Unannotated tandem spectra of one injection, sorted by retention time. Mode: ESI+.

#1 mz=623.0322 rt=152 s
| m/e | Intensity |
| :-: | :-: |
| 289.9292 | 51 |
| 331.9428 | 95 |
| 351.9504 | 57 |
| 393.9627 | 186 |
| 413.9706 | 109 |
| 415.9657 | 101 |
| 455.9820 | 163 |
| 457.9774 | 52 |
| 475.9904 | 174 |
| 477.9852 | 329 |
| 540.0039 | 844 |
| 541.0058 | 88 |
| 558.0153 | 252 |
| 623.0317 | 999 |

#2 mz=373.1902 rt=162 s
| m/e | Intensity |
| :-: | :-: |
| 100.9384 | 69 |
| 138.9614 | 70 |
| 247.9164 | 92 |
| 270.9596 | 77 |
| 271.9178 | 91 |
| 276.9715 | 61 |
| 291.9324 | 96 |
| 297.9778 | 134 |
| 313.1300 | 64 |
| 325.1327 | 168 |
| 336.9944 | 70 |
| 355.9510 | 71 |
| 371.1791 | 222 |
| 373.1880 | 999 |

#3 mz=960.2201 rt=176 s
| m/e | Intensity |
| :-: | :-: |
| 339.1828 | 633 |
| 340.1866 | 154 |
| 341.2010 | 634 |
| 342.2014 | 64 |
| 343.1855 | 40 |
| 343.2173 | 133 |
| 357.1956 | 151 |
| 358.1964 | 40 |
| 495.4027 | 37 |
| 570.4288 | 34 |
| 622.0294 | 65 |
| 644.0103 | 999 |
| 645.0175 | 236 |

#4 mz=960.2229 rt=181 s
| m/e | Intensity |
| :-: | :-: |
| 82.9871 | 35 |
| 325.2052 | 55 |
| 337.1663 | 58 |
| 339.1845 | 814 |
| 340.1850 | 140 |
| 341.1984 | 471 |
| 342.2052 | 114 |
| 343.2106 | 115 |
| 357.1898 | 154 |
| 358.2009 | 47 |
| 499.9512 | 37 |
| 644.0112 | 999 |
| 645.0078 | 223 |
| 646.0203 | 55 |

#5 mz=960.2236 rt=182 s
| m/e | Intensity |
| :-: | :-: |
| 90.9471 | 21 |
| 339.1818 | 470 |
| 340.1848 | 102 |
| 341.1985 | 410 |
| 342.1992 | 57 |
| 343.2036 | 78 |
| 357.1965 | 59 |
| 529.3557 | 22 |
| 622.0319 | 59 |
| 644.0106 | 999 |
| 645.0125 | 147 |
| 649.8143 | 23 |
| 712.7904 | 23 |

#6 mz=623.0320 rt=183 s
| m/e | Intensity |
| :-: | :-: |
| 289.9290 | 55 |
| 331.9418 | 116 |
| 351.9503 | 62 |
| 393.9628 | 208 |
| 413.9701 | 123 |
| 415.9662 | 124 |
| 455.9820 | 168 |
| 457.9788 | 60 |
| 475.9905 | 177 |
| 477.9848 | 314 |
| 540.0036 | 865 |
| 541.0055 | 104 |
| 558.0153 | 280 |
| 623.0312 | 999 |

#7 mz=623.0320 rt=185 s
| m/e | Intensity |
| :-: | :-: |
| 289.9297 | 62 |
| 331.9435 | 96 |
| 351.9496 | 71 |
| 393.9630 | 198 |
| 413.9706 | 102 |
| 415.9660 | 111 |
| 455.9824 | 160 |
| 457.9790 | 60 |
| 475.9902 | 168 |
| 477.9849 | 313 |
| 540.0038 | 825 |
| 541.0074 | 98 |
| 558.0149 | 271 |
| 623.0321 | 999 |

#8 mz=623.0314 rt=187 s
| m/e | Intensity |
| :-: | :-: |
| 289.9301 | 59 |
| 331.9425 | 99 |
| 351.9507 | 57 |
| 393.9622 | 181 |
| 413.9697 | 128 |
| 415.9656 | 105 |
| 455.9818 | 167 |
| 457.9777 | 52 |
| 475.9896 | 186 |
| 477.9848 | 344 |
| 540.0035 | 829 |
| 541.0038 | 90 |
| 558.0152 | 272 |
| 623.0309 | 999 |

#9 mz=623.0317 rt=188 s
| m/e | Intensity |
| :-: | :-: |
| 289.9310 | 60 |
| 331.9431 | 112 |
| 351.9503 | 73 |
| 393.9629 | 193 |
| 413.9698 | 110 |
| 415.9662 | 144 |
| 455.9813 | 157 |
| 457.9779 | 53 |
| 475.9897 | 196 |
| 477.9843 | 350 |
| 540.0040 | 903 |
| 541.0057 | 103 |
| 558.0146 | 283 |
| 623.0316 | 999 |

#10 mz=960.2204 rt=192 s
| m/e | Intensity |
| :-: | :-: |
| 250.1594 | 38 |
| 337.1417 | 43 |
| 339.1835 | 682 |
| 340.1857 | 280 |
| 341.1991 | 560 |
| 342.2093 | 141 |
| 343.1783 | 74 |
| 343.2106 | 166 |
| 344.2166 | 45 |
| 357.1953 | 120 |
| 373.1986 | 47 |
| 644.0123 | 999 |
| 645.0145 | 84 |
| 684.8137 | 40 |

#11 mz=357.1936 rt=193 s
| m/e | Intensity |
| :-: | :-: |
| 90.9439 | 94 |
| 107.0555 | 76 |
| 119.0572 | 67 |
| 133.0749 | 65 |
| 154.0566 | 53 |
| 224.9111 | 53 |
| 276.8836 | 68 |
| 355.1787 | 272 |
| 355.2144 | 80 |
| 357.1942 | 999 |

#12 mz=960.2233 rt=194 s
| m/e | Intensity |
| :-: | :-: |
| 158.9400 | 46 |
| 339.1838 | 989 |
| 340.1845 | 247 |
| 341.1994 | 569 |
| 342.2004 | 254 |
| 343.2161 | 72 |
| 357.1880 | 183 |
| 358.2028 | 48 |
| 602.0450 | 46 |
| 644.0142 | 999 |
| 645.0159 | 208 |
| 646.0052 | 58 |

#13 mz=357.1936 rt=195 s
| m/e | Intensity |
| :-: | :-: |
| 93.0382 | 46 |
| 102.0611 | 25 |
| 107.0561 | 42 |
| 139.9803 | 24 |
| 143.0579 | 35 |
| 160.8979 | 31 |
| 282.8657 | 28 |
| 288.9031 | 24 |
| 327.1773 | 38 |
| 328.9186 | 26 |
| 339.1823 | 44 |
| 355.1775 | 153 |
| 357.1941 | 999 |

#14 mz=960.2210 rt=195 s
| m/e | Intensity |
| :-: | :-: |
| 337.1606 | 57 |
| 339.1386 | 39 |
| 339.1835 | 767 |
| 340.1845 | 170 |
| 341.1971 | 438 |
| 342.2011 | 104 |
| 343.1774 | 51 |
| 343.2152 | 133 |
| 345.2247 | 38 |
| 357.1915 | 130 |
| 622.0300 | 40 |
| 644.0118 | 999 |
| 645.0125 | 78 |
| 656.8209 | 38 |

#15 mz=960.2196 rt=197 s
| m/e | Intensity |
| :-: | :-: |
| 158.9426 | 33 |
| 339.1821 | 661 |
| 340.1894 | 117 |
| 341.1966 | 481 |
| 342.2065 | 48 |
| 343.2185 | 60 |
| 357.1938 | 118 |
| 358.1997 | 39 |
| 359.1941 | 33 |
| 425.1651 | 32 |
| 644.0109 | 999 |
| 645.0193 | 59 |
| 646.0150 | 50 |

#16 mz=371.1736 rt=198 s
| m/e | Intensity |
| :-: | :-: |
| 58.9250 | 63 |
| 188.8951 | 68 |
| 229.9032 | 76 |
| 247.9174 | 174 |
| 297.9801 | 160 |
| 299.1468 | 69 |
| 311.9347 | 102 |
| 331.9434 | 84 |
| 333.9414 | 69 |
| 353.9473 | 64 |
| 355.1809 | 66 |
| 355.9439 | 144 |
| 369.1683 | 69 |
| 371.1747 | 999 |

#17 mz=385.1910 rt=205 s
| m/e | Intensity |
| :-: | :-: |
| 99.9567 | 20 |
| 107.0565 | 50 |
| 119.0595 | 24 |
| 121.0342 | 20 |
| 196.9278 | 36 |
| 249.9357 | 23 |
| 299.1087 | 30 |
| 342.1912 | 25 |
| 353.1613 | 156 |
| 354.1673 | 29 |
| 355.1724 | 33 |
| 367.1789 | 21 |
| 383.1747 | 26 |
| 385.1908 | 999 |

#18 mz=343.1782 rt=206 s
| m/e | Intensity |
| :-: | :-: |
| 93.0407 | 45 |
| 105.0397 | 31 |
| 107.0566 | 34 |
| 149.0710 | 32 |
| 157.0803 | 35 |
| 161.0722 | 47 |
| 161.1068 | 46 |
| 162.9001 | 43 |
| 177.1397 | 34 |
| 215.0953 | 32 |
| 283.1852 | 36 |
| 341.1983 | 175 |
| 343.1786 | 999 |

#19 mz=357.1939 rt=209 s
| m/e | Intensity |
| :-: | :-: |
| 57.9351 | 31 |
| 90.9449 | 33 |
| 119.0565 | 73 |
| 143.0584 | 34 |
| 145.0380 | 38 |
| 145.0746 | 36 |
| 152.0842 | 33 |
| 185.1117 | 35 |
| 190.9369 | 32 |
| 241.1729 | 35 |
| 274.8775 | 36 |
| 314.1954 | 38 |
| 355.1793 | 313 |
| 357.1942 | 999 |

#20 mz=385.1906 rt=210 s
| m/e | Intensity |
| :-: | :-: |
| 98.9463 | 39 |
| 188.8994 | 39 |
| 203.0506 | 67 |
| 212.9345 | 39 |
| 252.9364 | 43 |
| 266.8730 | 46 |
| 269.0504 | 51 |
| 298.9942 | 58 |
| 323.1886 | 73 |
| 353.1402 | 44 |
| 353.1637 | 118 |
| 355.1691 | 40 |
| 385.1898 | 999 |

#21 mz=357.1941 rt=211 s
| m/e | Intensity |
| :-: | :-: |
| 90.9438 | 35 |
| 143.0574 | 36 |
| 215.1228 | 31 |
| 236.9206 | 34 |
| 331.1751 | 37 |
| 339.1816 | 47 |
| 355.1805 | 304 |
| 357.1951 | 999 |

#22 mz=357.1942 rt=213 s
| m/e | Intensity |
| :-: | :-: |
| 95.0565 | 57 |
| 142.0373 | 43 |
| 147.0152 | 41 |
| 187.0921 | 47 |
| 188.8999 | 45 |
| 224.9208 | 64 |
| 283.1591 | 50 |
| 313.2043 | 51 |
| 326.1780 | 57 |
| 328.8964 | 41 |
| 339.1854 | 58 |
| 355.1734 | 223 |
| 355.2192 | 55 |
| 357.1938 | 999 |

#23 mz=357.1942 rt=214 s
| m/e | Intensity |
| :-: | :-: |
| 98.9431 | 53 |
| 116.9699 | 50 |
| 133.0723 | 89 |
| 206.9081 | 55 |
| 220.9180 | 85 |
| 254.9046 | 61 |
| 355.1753 | 350 |
| 357.1944 | 999 |

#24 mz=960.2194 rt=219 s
| m/e | Intensity |
| :-: | :-: |
| 339.1542 | 92 |
| 339.1852 | 627 |
| 340.1890 | 165 |
| 341.1977 | 598 |
| 342.1996 | 186 |
| 343.2177 | 212 |
| 357.1547 | 53 |
| 357.1915 | 143 |
| 358.1946 | 50 |
| 644.0103 | 999 |
| 645.0125 | 212 |
| 728.7331 | 50 |

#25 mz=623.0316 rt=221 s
| m/e | Intensity |
| :-: | :-: |
| 289.9308 | 59 |
| 331.9442 | 98 |
| 351.9499 | 60 |
| 393.9624 | 174 |
| 413.9709 | 124 |
| 415.9664 | 104 |
| 455.9821 | 170 |
| 457.9793 | 58 |
| 475.9896 | 158 |
| 477.9852 | 325 |
| 540.0039 | 811 |
| 541.0071 | 94 |
| 558.0147 | 269 |
| 623.0319 | 999 |

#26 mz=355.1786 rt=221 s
| m/e | Intensity |
| :-: | :-: |
| 131.0639 | 28 |
| 145.0771 | 29 |
| 232.9175 | 28 |
| 242.1125 | 42 |
| 255.0782 | 28 |
| 274.8914 | 36 |
| 311.1490 | 84 |
| 355.1770 | 999 |

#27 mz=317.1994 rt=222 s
| m/e | Intensity |
| :-: | :-: |
| 93.0378 | 325 |
| 105.0390 | 445 |
| 107.0552 | 352 |
| 119.0561 | 404 |
| 121.0718 | 380 |
| 131.0580 | 390 |
| 133.0733 | 491 |
| 145.0751 | 395 |
| 149.0714 | 659 |
| 157.0775 | 350 |
| 159.0924 | 447 |
| 161.0722 | 326 |
| 177.0691 | 999 |
| 205.1024 | 360 |

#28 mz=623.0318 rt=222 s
| m/e | Intensity |
| :-: | :-: |
| 289.9289 | 57 |
| 331.9432 | 93 |
| 351.9507 | 74 |
| 393.9626 | 198 |
| 413.9697 | 118 |
| 415.9662 | 111 |
| 455.9816 | 181 |
| 457.9769 | 47 |
| 475.9898 | 192 |
| 477.9848 | 335 |
| 540.0037 | 864 |
| 541.0054 | 97 |
| 558.0143 | 278 |
| 623.0319 | 999 |

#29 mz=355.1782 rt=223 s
| m/e | Intensity |
| :-: | :-: |
| 90.9468 | 53 |
| 119.0554 | 74 |
| 135.0558 | 54 |
| 163.0522 | 63 |
| 203.0804 | 51 |
| 216.9015 | 43 |
| 245.1027 | 54 |
| 258.8672 | 40 |
| 309.1635 | 65 |
| 311.1479 | 97 |
| 312.1524 | 56 |
| 325.1677 | 91 |
| 353.1607 | 71 |
| 355.1779 | 999 |

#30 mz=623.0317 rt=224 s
| m/e | Intensity |
| :-: | :-: |
| 289.9288 | 62 |
| 331.9433 | 100 |
| 351.9501 | 66 |
| 393.9633 | 186 |
| 413.9700 | 120 |
| 415.9653 | 119 |
| 455.9822 | 170 |
| 457.9796 | 53 |
| 475.9896 | 184 |
| 477.9849 | 319 |
| 540.0037 | 815 |
| 541.0079 | 90 |
| 558.0150 | 283 |
| 623.0319 | 999 |

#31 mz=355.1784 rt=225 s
| m/e | Intensity |
| :-: | :-: |
| 68.9544 | 44 |
| 123.0067 | 46 |
| 148.1008 | 49 |
| 191.0823 | 59 |
| 206.9028 | 48 |
| 253.1745 | 53 |
| 294.8858 | 50 |
| 303.1578 | 44 |
| 324.8930 | 47 |
| 353.1624 | 80 |
| 355.1788 | 999 |

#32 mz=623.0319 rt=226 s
| m/e | Intensity |
| :-: | :-: |
| 289.9309 | 52 |
| 331.9431 | 99 |
| 351.9507 | 67 |
| 393.9627 | 170 |
| 413.9701 | 115 |
| 415.9654 | 128 |
| 455.9818 | 142 |
| 457.9771 | 54 |
| 475.9885 | 188 |
| 477.9850 | 309 |
| 540.0029 | 865 |
| 541.0055 | 98 |
| 558.0148 | 272 |
| 623.0315 | 999 |

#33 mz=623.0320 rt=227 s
| m/e | Intensity |
| :-: | :-: |
| 289.9308 | 59 |
| 331.9443 | 98 |
| 351.9503 | 56 |
| 393.9621 | 189 |
| 413.9708 | 128 |
| 415.9655 | 125 |
| 455.9820 | 175 |
| 457.9762 | 51 |
| 475.9894 | 198 |
| 477.9858 | 333 |
| 540.0037 | 854 |
| 541.0054 | 99 |
| 558.0145 | 275 |
| 623.0318 | 999 |

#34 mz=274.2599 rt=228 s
| m/e | Intensity |
| :-: | :-: |
| 70.0288 | 37 |
| 84.9270 | 130 |
| 88.0434 | 63 |
| 102.0620 | 52 |
| 106.0557 | 86 |
| 137.0776 | 32 |
| 210.9296 | 34 |
| 212.2241 | 36 |
| 214.8988 | 37 |
| 228.9462 | 29 |
| 230.2301 | 40 |
| 254.2315 | 34 |
| 256.2464 | 165 |
| 274.2600 | 999 |

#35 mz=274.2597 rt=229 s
| m/e | Intensity |
| :-: | :-: |
| 84.9220 | 36 |
| 88.0437 | 129 |
| 102.0594 | 46 |
| 106.0544 | 85 |
| 133.0732 | 31 |
| 158.9026 | 35 |
| 160.9029 | 31 |
| 176.9161 | 50 |
| 193.8907 | 29 |
| 194.9237 | 32 |
| 212.9262 | 30 |
| 256.2491 | 74 |
| 257.2473 | 38 |
| 274.2593 | 999 |

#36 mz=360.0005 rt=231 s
| m/e | Intensity |
| :-: | :-: |
| 79.0184 | 205 |
| 107.0561 | 211 |
| 109.0725 | 271 |
| 119.0571 | 211 |
| 121.0746 | 221 |
| 147.0959 | 182 |
| 157.0768 | 343 |
| 161.1085 | 304 |
| 206.9130 | 234 |
| 242.9247 | 213 |
| 281.1728 | 217 |
| 338.9079 | 165 |
| 357.1933 | 999 |
| 358.1990 | 879 |

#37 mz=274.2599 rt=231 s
| m/e | Intensity |
| :-: | :-: |
| 70.0295 | 25 |
| 84.9252 | 73 |
| 88.0431 | 74 |
| 106.0564 | 138 |
| 107.0575 | 33 |
| 158.9029 | 55 |
| 176.9131 | 32 |
| 194.9273 | 28 |
| 195.0469 | 29 |
| 222.9291 | 27 |
| 254.2304 | 98 |
| 256.2474 | 166 |
| 272.2425 | 36 |
| 274.2599 | 999 |

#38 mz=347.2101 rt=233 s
| m/e | Intensity |
| :-: | :-: |
| 93.0393 | 155 |
| 95.0546 | 261 |
| 121.0723 | 275 |
| 131.0587 | 285 |
| 157.0764 | 154 |
| 161.0704 | 202 |
| 177.0674 | 257 |
| 183.0960 | 173 |
| 195.0960 | 163 |
| 209.1119 | 182 |
| 211.1286 | 175 |
| 255.1228 | 183 |
| 329.1962 | 607 |
| 347.2084 | 999 |

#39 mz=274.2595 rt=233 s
| m/e | Intensity |
| :-: | :-: |
| 84.9266 | 79 |
| 88.0466 | 49 |
| 123.0508 | 37 |
| 158.9059 | 62 |
| 159.0646 | 34 |
| 162.8935 | 35 |
| 212.9287 | 37 |
| 217.0818 | 35 |
| 230.2291 | 34 |
| 254.2354 | 189 |
| 255.2335 | 34 |
| 256.2444 | 131 |
| 272.2463 | 51 |
| 274.2593 | 999 |

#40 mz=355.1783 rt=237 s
| m/e | Intensity |
| :-: | :-: |
| 84.9249 | 63 |
| 90.9442 | 54 |
| 157.0746 | 52 |
| 173.1105 | 64 |
| 175.0050 | 45 |
| 175.0885 | 105 |
| 261.0257 | 47 |
| 264.9466 | 63 |
| 355.1770 | 999 |

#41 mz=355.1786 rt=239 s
| m/e | Intensity |
| :-: | :-: |
| 95.0168 | 55 |
| 105.0386 | 67 |
| 114.8897 | 63 |
| 121.0732 | 61 |
| 127.0494 | 64 |
| 128.9273 | 65 |
| 180.9015 | 57 |
| 206.9950 | 58 |
| 266.8928 | 55 |
| 288.9561 | 75 |
| 339.1781 | 63 |
| 353.1644 | 156 |
| 355.1772 | 999 |

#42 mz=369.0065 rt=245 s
| m/e | Intensity |
| :-: | :-: |
| 121.0328 | 84 |
| 137.0325 | 81 |
| 159.0197 | 101 |
| 188.0226 | 282 |
| 188.8980 | 79 |
| 202.0385 | 296 |
| 245.0622 | 201 |
| 257.0610 | 355 |
| 311.1499 | 397 |
| 329.1559 | 133 |
| 339.1443 | 999 |
| 340.1501 | 79 |
| 353.1625 | 102 |
| 354.1744 | 115 |

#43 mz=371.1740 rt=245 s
| m/e | Intensity |
| :-: | :-: |
| 159.0172 | 102 |
| 187.0166 | 86 |
| 188.0241 | 176 |
| 202.0390 | 172 |
| 245.0620 | 146 |
| 247.9180 | 68 |
| 257.0605 | 343 |
| 258.0668 | 140 |
| 310.9342 | 60 |
| 311.1508 | 181 |
| 339.1459 | 999 |
| 340.1455 | 112 |
| 369.1979 | 102 |
| 371.1757 | 139 |

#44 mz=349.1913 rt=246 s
| m/e | Intensity |
| :-: | :-: |
| 121.0727 | 449 |
| 149.0718 | 587 |
| 171.0951 | 481 |
| 177.0676 | 435 |
| 185.1122 | 368 |
| 195.0957 | 730 |
| 197.1121 | 967 |
| 211.1297 | 424 |
| 237.1478 | 451 |
| 240.1347 | 436 |
| 255.1588 | 798 |
| 297.1727 | 411 |
| 329.1951 | 422 |
| 347.2096 | 999 |

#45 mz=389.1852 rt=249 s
| m/e | Intensity |
| :-: | :-: |
| 124.9897 | 78 |
| 143.0631 | 72 |
| 162.0090 | 60 |
| 167.0848 | 57 |
| 171.0975 | 61 |
| 219.0328 | 55 |
| 285.1680 | 101 |
| 329.1945 | 85 |
| 355.1781 | 56 |
| 373.1845 | 53 |
| 387.2042 | 533 |
| 389.1872 | 999 |

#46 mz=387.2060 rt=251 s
| m/e | Intensity |
| :-: | :-: |
| 84.9237 | 37 |
| 171.0986 | 37 |
| 188.8968 | 47 |
| 203.0492 | 49 |
| 245.0561 | 43 |
| 275.1208 | 43 |
| 285.1696 | 122 |
| 327.1895 | 38 |
| 357.1643 | 60 |
| 359.1801 | 38 |
| 371.1702 | 41 |
| 385.1619 | 170 |
| 385.1934 | 80 |
| 387.2060 | 999 |

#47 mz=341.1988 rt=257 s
| m/e | Intensity |
| :-: | :-: |
| 93.0376 | 112 |
| 105.0387 | 84 |
| 107.0553 | 78 |
| 149.0714 | 247 |
| 157.0763 | 160 |
| 159.0551 | 87 |
| 173.0725 | 107 |
| 174.0783 | 79 |
| 175.0891 | 86 |
| 197.1107 | 77 |
| 215.1221 | 75 |
| 283.1919 | 109 |
| 339.1850 | 155 |
| 341.1974 | 999 |

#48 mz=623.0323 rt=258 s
| m/e | Intensity |
| :-: | :-: |
| 289.9305 | 51 |
| 331.9431 | 100 |
| 351.9507 | 70 |
| 393.9631 | 166 |
| 413.9706 | 110 |
| 415.9660 | 120 |
| 455.9828 | 173 |
| 457.9799 | 48 |
| 475.9905 | 169 |
| 477.9852 | 300 |
| 540.0041 | 814 |
| 541.0073 | 103 |
| 558.0151 | 280 |
| 623.0315 | 999 |

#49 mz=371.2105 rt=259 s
| m/e | Intensity |
| :-: | :-: |
| 119.0141 | 29 |
| 119.0574 | 32 |
| 149.1047 | 29 |
| 151.0871 | 38 |
| 229.9039 | 50 |
| 248.9512 | 29 |
| 254.9035 | 52 |
| 297.9771 | 47 |
| 313.9288 | 31 |
| 319.0860 | 30 |
| 331.9408 | 46 |
| 355.1760 | 32 |
| 355.9376 | 37 |
| 371.2108 | 999 |

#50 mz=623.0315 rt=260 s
| m/e | Intensity |
| :-: | :-: |
| 289.9299 | 55 |
| 331.9428 | 95 |
| 351.9504 | 69 |
| 393.9642 | 164 |
| 413.9701 | 112 |
| 415.9658 | 108 |
| 455.9810 | 158 |
| 457.9767 | 54 |
| 475.9883 | 160 |
| 477.9845 | 307 |
| 540.0033 | 860 |
| 541.0068 | 102 |
| 558.0147 | 267 |
| 623.0314 | 999 |

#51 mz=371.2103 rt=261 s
| m/e | Intensity |
| :-: | :-: |
| 84.9284 | 59 |
| 100.9397 | 108 |
| 103.0243 | 58 |
| 241.0594 | 63 |
| 246.9017 | 68 |
| 247.9186 | 137 |
| 290.9111 | 61 |
| 297.1311 | 178 |
| 297.9739 | 97 |
| 307.9813 | 64 |
| 311.9354 | 72 |
| 319.0766 | 72 |
| 369.1962 | 237 |
| 371.2104 | 999 |

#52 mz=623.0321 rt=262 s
| m/e | Intensity |
| :-: | :-: |
| 289.9315 | 45 |
| 331.9435 | 79 |
| 351.9498 | 66 |
| 393.9633 | 153 |
| 413.9707 | 94 |
| 415.9667 | 92 |
| 455.9822 | 157 |
| 457.9785 | 41 |
| 475.9894 | 173 |
| 477.9845 | 280 |
| 540.0036 | 801 |
| 541.0060 | 100 |
| 558.0143 | 252 |
| 623.0317 | 999 |

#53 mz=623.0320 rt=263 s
| m/e | Intensity |
| :-: | :-: |
| 289.9292 | 57 |
| 331.9433 | 100 |
| 351.9518 | 80 |
| 393.9630 | 181 |
| 413.9694 | 110 |
| 415.9661 | 137 |
| 455.9820 | 178 |
| 457.9796 | 62 |
| 475.9888 | 181 |
| 477.9848 | 333 |
| 540.0032 | 854 |
| 541.0069 | 87 |
| 558.0148 | 272 |
| 623.0317 | 999 |

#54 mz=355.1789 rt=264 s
| m/e | Intensity |
| :-: | :-: |
| 105.0422 | 77 |
| 107.0224 | 62 |
| 161.0709 | 66 |
| 175.0080 | 52 |
| 206.9083 | 57 |
| 249.0592 | 52 |
| 257.1344 | 60 |
| 297.1823 | 67 |
| 353.1628 | 106 |
| 355.1778 | 999 |

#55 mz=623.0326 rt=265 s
| m/e | Intensity |
| :-: | :-: |
| 289.9306 | 76 |
| 331.9431 | 108 |
| 351.9497 | 75 |
| 393.9630 | 208 |
| 413.9696 | 126 |
| 415.9665 | 121 |
| 455.9825 | 175 |
| 457.9788 | 53 |
| 475.9896 | 202 |
| 477.9849 | 314 |
| 540.0044 | 823 |
| 541.0079 | 101 |
| 558.0154 | 273 |
| 623.0315 | 999 |

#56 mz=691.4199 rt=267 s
| m/e | Intensity |
| :-: | :-: |
| 323.1873 | 350 |
| 324.1920 | 82 |
| 339.1820 | 279 |
| 340.1872 | 84 |
| 355.1778 | 116 |
| 356.1842 | 45 |
| 357.1939 | 999 |
| 358.1976 | 210 |
| 371.2076 | 30 |
| 372.2120 | 33 |
| 373.1868 | 56 |
| 375.2078 | 53 |
| 376.2088 | 29 |
| 437.1984 | 27 |

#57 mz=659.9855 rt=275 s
| m/e | Intensity |
| :-: | :-: |
| 175.0898 | 57 |
| 323.1868 | 92 |
| 325.2051 | 57 |
| 327.2188 | 58 |
| 339.1844 | 245 |
| 340.1878 | 141 |
| 341.1983 | 999 |
| 342.2015 | 354 |
| 343.1785 | 180 |
| 343.2122 | 371 |
| 344.2163 | 91 |
| 345.1924 | 57 |
| 357.1908 | 229 |
| 358.1956 | 169 |

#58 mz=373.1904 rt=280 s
| m/e | Intensity |
| :-: | :-: |
| 120.9512 | 51 |
| 232.9086 | 43 |
| 243.9185 | 37 |
| 247.9152 | 75 |
| 274.9339 | 41 |
| 276.9715 | 40 |
| 285.9285 | 46 |
| 308.9776 | 91 |
| 313.9300 | 83 |
| 331.9574 | 66 |
| 351.9507 | 40 |
| 355.9544 | 42 |
| 371.2101 | 51 |
| 373.1906 | 999 |

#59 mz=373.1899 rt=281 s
| m/e | Intensity |
| :-: | :-: |
| 100.9378 | 34 |
| 135.0930 | 35 |
| 155.0599 | 21 |
| 175.0548 | 25 |
| 188.8938 | 22 |
| 247.9125 | 21 |
| 269.9302 | 27 |
| 276.9665 | 25 |
| 297.9736 | 34 |
| 327.1483 | 25 |
| 331.9478 | 21 |
| 355.9456 | 43 |
| 371.2055 | 48 |
| 373.1889 | 999 |

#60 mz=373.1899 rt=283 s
| m/e | Intensity |
| :-: | :-: |
| 120.9511 | 141 |
| 131.0601 | 69 |
| 147.0900 | 90 |
| 247.9167 | 89 |
| 254.9142 | 68 |
| 269.1711 | 89 |
| 312.9305 | 74 |
| 313.9303 | 71 |
| 316.9915 | 72 |
| 338.9445 | 69 |
| 355.1808 | 97 |
| 355.9437 | 84 |
| 371.2065 | 143 |
| 373.1903 | 999 |

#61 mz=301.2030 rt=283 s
| m/e | Intensity |
| :-: | :-: |
| 93.0380 | 512 |
| 105.0378 | 342 |
| 107.0552 | 563 |
| 119.0565 | 467 |
| 121.0724 | 399 |
| 133.0754 | 483 |
| 145.0754 | 328 |
| 149.0719 | 749 |
| 157.0777 | 586 |
| 159.0955 | 452 |
| 161.0717 | 390 |
| 163.0889 | 406 |
| 175.0902 | 999 |
| 255.1955 | 354 |

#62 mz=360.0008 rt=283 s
| m/e | Intensity |
| :-: | :-: |
| 93.0363 | 999 |
| 121.0744 | 942 |
| 147.0571 | 792 |
| 149.0708 | 542 |
| 178.9089 | 485 |
| 188.8975 | 521 |
| 199.1310 | 628 |
| 202.1108 | 550 |
| 215.1290 | 628 |
| 228.9242 | 599 |
| 240.8913 | 642 |
| 259.1519 | 514 |
| 283.1596 | 507 |
| 323.1888 | 507 |

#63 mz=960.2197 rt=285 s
| m/e | Intensity |
| :-: | :-: |
| 175.0880 | 58 |
| 226.9350 | 57 |
| 238.9240 | 41 |
| 323.1905 | 97 |
| 339.1819 | 999 |
| 340.1843 | 197 |
| 341.1891 | 85 |
| 357.1962 | 280 |
| 358.1972 | 72 |
| 366.8721 | 40 |
| 379.1775 | 48 |
| 644.0122 | 904 |
| 645.0189 | 164 |
| 646.0161 | 42 |

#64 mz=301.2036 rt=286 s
| m/e | Intensity |
| :-: | :-: |
| 93.0378 | 485 |
| 105.0394 | 664 |
| 107.0551 | 682 |
| 119.0563 | 612 |
| 131.0582 | 465 |
| 133.0743 | 434 |
| 145.0754 | 653 |
| 149.0714 | 706 |
| 159.0933 | 470 |
| 161.0721 | 881 |
| 163.0880 | 583 |
| 173.1098 | 435 |
| 175.0890 | 999 |
| 197.1125 | 451 |

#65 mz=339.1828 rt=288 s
| m/e | Intensity |
| :-: | :-: |
| 81.0361 | 42 |
| 95.0542 | 32 |
| 135.0878 | 33 |
| 149.0728 | 29 |
| 159.0915 | 25 |
| 161.0708 | 42 |
| 162.0751 | 27 |
| 168.0735 | 33 |
| 185.0963 | 30 |
| 244.9950 | 28 |
| 259.9378 | 25 |
| 263.9891 | 33 |
| 333.2085 | 26 |
| 339.1828 | 999 |

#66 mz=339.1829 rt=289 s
| m/e | Intensity |
| :-: | :-: |
| 84.9275 | 45 |
| 119.0577 | 43 |
| 120.0655 | 30 |
| 148.0601 | 27 |
| 159.0470 | 33 |
| 159.0989 | 28 |
| 171.0623 | 27 |
| 223.1355 | 27 |
| 241.8408 | 26 |
| 275.0835 | 33 |
| 279.1430 | 31 |
| 331.2043 | 27 |
| 339.1812 | 999 |

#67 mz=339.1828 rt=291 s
| m/e | Intensity |
| :-: | :-: |
| 91.0208 | 18 |
| 95.0548 | 18 |
| 105.0364 | 34 |
| 107.0582 | 21 |
| 121.0707 | 18 |
| 133.0350 | 19 |
| 159.0556 | 22 |
| 171.0943 | 23 |
| 189.1059 | 19 |
| 249.0441 | 19 |
| 262.9203 | 18 |
| 298.8917 | 17 |
| 317.1261 | 19 |
| 339.1814 | 999 |

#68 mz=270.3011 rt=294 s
| m/e | Intensity |
| :-: | :-: |
| 84.9260 | 7 |
| 85.0670 | 14 |
| 102.0955 | 25 |
| 103.1001 | 7 |
| 159.0917 | 7 |
| 161.1086 | 6 |
| 171.0959 | 15 |
| 184.1832 | 37 |
| 185.1869 | 6 |
| 186.2006 | 312 |
| 187.2049 | 41 |
| 226.2364 | 11 |
| 226.9063 | 7 |
| 270.3008 | 999 |

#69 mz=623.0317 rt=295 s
| m/e | Intensity |
| :-: | :-: |
| 289.9301 | 54 |
| 331.9439 | 92 |
| 351.9508 | 62 |
| 393.9630 | 176 |
| 413.9702 | 121 |
| 415.9651 | 108 |
| 455.9834 | 160 |
| 457.9798 | 48 |
| 475.9893 | 180 |
| 477.9851 | 304 |
| 540.0039 | 829 |
| 541.0071 | 90 |
| 558.0146 | 288 |
| 623.0317 | 999 |

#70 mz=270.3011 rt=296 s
| m/e | Intensity |
| :-: | :-: |
| 95.0532 | 8 |
| 102.0961 | 41 |
| 105.0409 | 11 |
| 114.0973 | 10 |
| 114.8899 | 8 |
| 157.0757 | 7 |
| 184.1852 | 16 |
| 186.2009 | 316 |
| 187.2047 | 36 |
| 270.3011 | 999 |

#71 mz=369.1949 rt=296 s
| m/e | Intensity |
| :-: | :-: |
| 58.9234 | 22 |
| 109.0707 | 27 |
| 174.9827 | 38 |
| 234.9147 | 23 |
| 247.9148 | 27 |
| 248.9649 | 23 |
| 254.9075 | 25 |
| 269.0741 | 26 |
| 274.8783 | 23 |
| 293.9147 | 32 |
| 312.9182 | 24 |
| 369.1953 | 999 |

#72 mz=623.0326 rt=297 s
| m/e | Intensity |
| :-: | :-: |
| 289.9310 | 61 |
| 331.9429 | 92 |
| 351.9496 | 77 |
| 393.9625 | 205 |
| 413.9696 | 132 |
| 415.9664 | 116 |
| 455.9817 | 187 |
| 457.9782 | 57 |
| 475.9895 | 209 |
| 477.9846 | 309 |
| 540.0038 | 901 |
| 541.0074 | 88 |
| 558.0154 | 269 |
| 623.0320 | 999 |

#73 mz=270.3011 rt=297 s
| m/e | Intensity |
| :-: | :-: |
| 85.0679 | 16 |
| 102.0967 | 37 |
| 107.0545 | 9 |
| 114.1012 | 10 |
| 147.0921 | 10 |
| 160.9000 | 9 |
| 171.0932 | 12 |
| 184.1811 | 24 |
| 186.2009 | 323 |
| 187.2048 | 31 |
| 213.1430 | 10 |
| 226.2350 | 19 |
| 231.1077 | 11 |
| 270.3008 | 999 |

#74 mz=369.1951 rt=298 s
| m/e | Intensity |
| :-: | :-: |
| 171.0916 | 22 |
| 171.9299 | 22 |
| 188.8954 | 35 |
| 229.9066 | 20 |
| 247.9146 | 41 |
| 250.9298 | 21 |
| 252.9203 | 26 |
| 267.0734 | 20 |
| 269.9238 | 20 |
| 333.9403 | 26 |
| 369.1946 | 999 |

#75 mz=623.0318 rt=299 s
| m/e | Intensity |
| :-: | :-: |
| 331.9433 | 92 |
| 351.9509 | 70 |
| 393.9630 | 175 |
| 413.9696 | 120 |
| 415.9654 | 113 |
| 455.9815 | 163 |
| 457.9776 | 49 |
| 475.9879 | 171 |
| 477.9854 | 319 |
| 478.9834 | 47 |
| 540.0038 | 808 |
| 541.0073 | 100 |
| 558.0156 | 272 |
| 623.0316 | 999 |

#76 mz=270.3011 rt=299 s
| m/e | Intensity |
| :-: | :-: |
| 102.0964 | 33 |
| 114.0969 | 14 |
| 114.8879 | 14 |
| 130.9733 | 17 |
| 143.0585 | 17 |
| 157.0743 | 27 |
| 158.1675 | 17 |
| 185.1052 | 14 |
| 186.1995 | 375 |
| 187.2027 | 34 |
| 206.9070 | 18 |
| 215.1216 | 19 |
| 254.2286 | 15 |
| 270.3011 | 999 |

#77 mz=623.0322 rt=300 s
| m/e | Intensity |
| :-: | :-: |
| 289.9297 | 48 |
| 331.9427 | 81 |
| 351.9516 | 60 |
| 393.9614 | 159 |
| 413.9698 | 114 |
| 415.9661 | 107 |
| 455.9821 | 158 |
| 457.9781 | 43 |
| 475.9899 | 155 |
| 477.9854 | 287 |
| 540.0038 | 738 |
| 541.0070 | 85 |
| 558.0146 | 267 |
| 623.0315 | 999 |

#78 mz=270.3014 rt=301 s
| m/e | Intensity |
| :-: | :-: |
| 79.0193 | 27 |
| 102.1003 | 34 |
| 105.0386 | 35 |
| 107.0530 | 37 |
| 117.9708 | 24 |
| 119.0580 | 38 |
| 123.0877 | 26 |
| 173.1075 | 31 |
| 176.9965 | 27 |
| 184.1827 | 29 |
| 186.2008 | 460 |
| 187.2040 | 53 |
| 206.9049 | 26 |
| 270.3010 | 999 |

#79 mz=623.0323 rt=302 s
| m/e | Intensity |
| :-: | :-: |
| 289.9307 | 65 |
| 331.9427 | 91 |
| 351.9495 | 75 |
| 393.9628 | 205 |
| 413.9691 | 128 |
| 415.9659 | 122 |
| 455.9828 | 158 |
| 457.9781 | 65 |
| 475.9897 | 200 |
| 477.9855 | 332 |
| 540.0041 | 856 |
| 541.0078 | 105 |
| 558.0148 | 286 |
| 623.0317 | 999 |

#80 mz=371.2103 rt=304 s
| m/e | Intensity |
| :-: | :-: |
| 81.0377 | 10 |
| 100.9382 | 9 |
| 149.0712 | 15 |
| 218.8851 | 9 |
| 247.9146 | 23 |
| 255.2216 | 16 |
| 267.9254 | 16 |
| 271.9160 | 10 |
| 287.9430 | 10 |
| 311.1837 | 9 |
| 331.9443 | 18 |
| 355.9446 | 12 |
| 369.1966 | 148 |
| 371.2098 | 999 |

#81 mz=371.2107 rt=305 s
| m/e | Intensity |
| :-: | :-: |
| 97.9607 | 13 |
| 120.9515 | 12 |
| 143.0627 | 21 |
| 188.8992 | 14 |
| 247.9132 | 15 |
| 272.8957 | 13 |
| 276.9672 | 11 |
| 313.9376 | 11 |
| 327.9817 | 17 |
| 331.9434 | 14 |
| 333.9372 | 11 |
| 355.9415 | 12 |
| 369.1942 | 116 |
| 371.2110 | 999 |

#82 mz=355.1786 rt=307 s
| m/e | Intensity |
| :-: | :-: |
| 79.0207 | 46 |
| 84.9271 | 61 |
| 119.0571 | 41 |
| 124.0645 | 41 |
| 133.0779 | 48 |
| 145.0254 | 47 |
| 159.0982 | 48 |
| 191.0852 | 45 |
| 209.0302 | 47 |
| 224.9280 | 66 |
| 355.1783 | 999 |

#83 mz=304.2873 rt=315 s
| m/e | Intensity |
| :-: | :-: |
| 91.0218 | 999 |
| 92.0246 | 93 |
| 93.0369 | 90 |
| 95.0536 | 76 |
| 105.0389 | 63 |
| 107.0553 | 79 |
| 119.0576 | 65 |
| 133.0750 | 44 |
| 135.0891 | 53 |
| 163.0883 | 81 |
| 171.0961 | 47 |
| 212.2180 | 941 |
| 213.2220 | 164 |
| 304.2870 | 725 |

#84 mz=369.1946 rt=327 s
| m/e | Intensity |
| :-: | :-: |
| 58.9223 | 37 |
| 160.9006 | 87 |
| 165.0276 | 44 |
| 188.9009 | 76 |
| 211.9512 | 43 |
| 247.9144 | 54 |
| 250.8988 | 58 |
| 271.9191 | 39 |
| 285.9316 | 47 |
| 299.1446 | 52 |
| 306.9926 | 38 |
| 313.9281 | 45 |
| 355.9447 | 60 |
| 369.1947 | 999 |

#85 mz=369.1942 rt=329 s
| m/e | Intensity |
| :-: | :-: |
| 158.9068 | 52 |
| 206.9106 | 63 |
| 213.0641 | 41 |
| 247.9196 | 101 |
| 250.9189 | 46 |
| 297.9794 | 58 |
| 299.1485 | 88 |
| 311.9326 | 54 |
| 331.9414 | 59 |
| 353.9565 | 49 |
| 355.9494 | 79 |
| 369.1938 | 999 |

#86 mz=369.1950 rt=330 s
| m/e | Intensity |
| :-: | :-: |
| 124.0613 | 53 |
| 143.0609 | 82 |
| 156.8687 | 54 |
| 157.0798 | 82 |
| 213.0609 | 61 |
| 232.8512 | 74 |
| 247.9157 | 57 |
| 252.9218 | 69 |
| 303.1835 | 53 |
| 331.9485 | 59 |
| 336.9399 | 104 |
| 355.9445 | 55 |
| 369.1933 | 999 |

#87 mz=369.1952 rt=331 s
| m/e | Intensity |
| :-: | :-: |
| 58.9257 | 42 |
| 109.0690 | 37 |
| 145.0217 | 42 |
| 179.0463 | 52 |
| 213.0665 | 39 |
| 247.9206 | 70 |
| 250.9534 | 34 |
| 288.9153 | 42 |
| 297.9800 | 39 |
| 311.0785 | 32 |
| 353.9446 | 46 |
| 355.9415 | 52 |
| 369.1954 | 999 |

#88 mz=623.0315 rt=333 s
| m/e | Intensity |
| :-: | :-: |
| 289.9304 | 50 |
| 331.9428 | 92 |
| 351.9500 | 64 |
| 393.9634 | 196 |
| 413.9706 | 123 |
| 415.9661 | 112 |
| 455.9833 | 142 |
| 457.9799 | 49 |
| 475.9897 | 183 |
| 477.9843 | 304 |
| 540.0042 | 819 |
| 541.0057 | 99 |
| 558.0157 | 249 |
| 623.0322 | 999 |

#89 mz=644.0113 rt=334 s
| m/e | Intensity |
| :-: | :-: |
| 325.2022 | 999 |
| 326.2061 | 276 |
| 327.2122 | 55 |
| 339.1821 | 195 |
| 340.1859 | 52 |
| 341.1980 | 160 |
| 342.2051 | 31 |
| 343.2143 | 63 |
| 387.1739 | 26 |

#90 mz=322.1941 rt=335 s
| m/e | Intensity |
| :-: | :-: |
| 95.0537 | 44 |
| 105.0387 | 47 |
| 119.0565 | 53 |
| 121.0721 | 91 |
| 145.0752 | 44 |
| 161.0481 | 94 |
| 161.1087 | 48 |
| 170.0549 | 64 |
| 171.0704 | 307 |
| 180.0766 | 999 |
| 189.0826 | 581 |
| 198.0884 | 62 |
| 291.1141 | 48 |
| 322.1938 | 494 |

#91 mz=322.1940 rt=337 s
| m/e | Intensity |
| :-: | :-: |
| 93.0380 | 44 |
| 119.0570 | 45 |
| 121.0732 | 63 |
| 145.0753 | 42 |
| 152.0419 | 55 |
| 159.0927 | 42 |
| 161.0488 | 97 |
| 170.0553 | 50 |
| 171.0706 | 257 |
| 180.0767 | 999 |
| 189.0826 | 592 |
| 198.0884 | 69 |
| 291.1115 | 43 |
| 322.1942 | 356 |

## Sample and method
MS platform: maXis
Study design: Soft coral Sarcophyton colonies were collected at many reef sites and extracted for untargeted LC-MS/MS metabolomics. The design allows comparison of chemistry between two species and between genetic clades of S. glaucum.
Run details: extract: dichloromethane-methanol (1:1); run type: standard; method: C18 reverse phase, ESI positive, maXis
Title: Sarcophyton coral samples from Palau
